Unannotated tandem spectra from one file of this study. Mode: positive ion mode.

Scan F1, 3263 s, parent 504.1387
Top [>50%]:
504.1387
Mid [4-15%]:
363.1568
